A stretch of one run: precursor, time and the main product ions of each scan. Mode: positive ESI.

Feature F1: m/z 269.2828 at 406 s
124.0966[177],175.1434[118],181.0989[202],186.2233[999],222.1375[276],254.2479[246]

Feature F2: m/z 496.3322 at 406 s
80.9488[107],90.9779[700],143.1037[121],158.9634[709],159.9736[125],212.2378[89],226.9527[962],227.0372[137],227.9512[107],240.2291[98],313.8247[116],358.3119[105],361.1685[89],411.2848[107],455.2281[103],461.3415[100],461.7931[105],496.3337[999]

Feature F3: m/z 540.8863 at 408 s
90.9694[63],135.1191[67],184.8922[110],198.0375[76],200.9548[999],209.0772[57],226.8812[107],252.8773[131],257.2641[101],284.2908[62],285.2997[68],294.8660[65],329.0989[85],336.9280[107],360.8582[65],453.7988[70],472.9489[84],538.2548[77]

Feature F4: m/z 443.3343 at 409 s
145.0022[78],149.0518[118],167.0578[72],170.9625[86],175.0349[72],177.1320[92],207.0359[65],242.8112[120],247.0717[93],262.8697[72],283.0306[71],285.8481[69],308.9763[65],316.1467[103],324.9772[76],347.2745[72],441.2343[82],443.3348[999]

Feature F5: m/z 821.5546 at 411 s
158.9695[158],162.9951[113],200.9534[255],226.9498[218],311.0084[140],311.2571[120],339.0064[115],342.8749[130],364.9297[110],470.2108[115],488.7785[118],526.8654[100],541.3765[165],637.1370[115],751.3666[100],763.5328[105],819.9581[100],821.5628[999]

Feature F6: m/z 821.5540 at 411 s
88.0388[91],132.9908[94],139.0776[105],184.0748[192],200.9521[189],226.9514[77],283.0459[82],394.1630[78],401.1341[77],410.7989[82],436.7951[91],534.2726[85],534.7516[75],583.7761[77],596.3161[84],607.1666[114],751.5179[80],821.5569[999]

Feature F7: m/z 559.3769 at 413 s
128.9535[151],158.9649[146],179.0723[90],184.8890[123],218.1087[87],232.0047[102],275.0413[128],283.2383[116],284.8160[203],285.8137[90],289.8939[104],294.1494[106],325.8422[104],360.1253[102],456.1973[154],492.0390[87],525.8522[113],559.3796[999]

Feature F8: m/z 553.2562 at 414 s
90.9739[28],148.9835[34],168.9881[39],176.0047[33],184.8907[55],211.0305[36],216.9301[32],229.1535[28],282.2864[28],284.8239[37],294.1312[29],419.1834[46],420.1873[55],437.2715[56],548.5717[32],550.6259[206],551.6323[219],553.2539[999]

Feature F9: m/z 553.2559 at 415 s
90.9764[80],198.1298[31],200.9550[22],216.9249[34],226.9523[25],283.2528[29],296.3270[21],301.2140[22],347.0914[28],419.1729[44],437.2667[30],486.1178[23],549.3578[26],550.6285[163],551.3528[28],551.5232[22],551.6321[117],553.2554[999]

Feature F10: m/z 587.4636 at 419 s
83.0602[999],90.9724[48],184.8954[49],200.9552[82],216.9224[45],284.9297[56],381.1295[44],400.2735[57],427.1573[43],430.2965[61],441.2443[44],527.3936[88]

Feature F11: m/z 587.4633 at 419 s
83.0606[999],84.0582[81],158.9602[54],187.1122[51],200.9496[43],224.8770[48],232.9088[59],250.1797[43],269.9559[48],277.0267[79],280.2696[63],317.9070[80],463.2083[45],527.3967[71],530.2934[60],563.3310[50],585.3022[48],585.4438[68]

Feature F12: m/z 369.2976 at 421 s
86.0979[88],184.8891[556],193.1854[125],200.9553[54],221.0034[94],260.0263[111],284.2976[140],285.0235[73],316.0802[69],324.3215[59],369.2966[999]

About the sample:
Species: Bifidobacterium adolescentis
Acquired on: maXis
Medium: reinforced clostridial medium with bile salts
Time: 72 h anaerobic incubation
Method: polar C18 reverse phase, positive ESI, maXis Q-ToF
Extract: methanol
Strain: Bifidobacterium adolescentis L2_32
Material: bacterial culture
Title: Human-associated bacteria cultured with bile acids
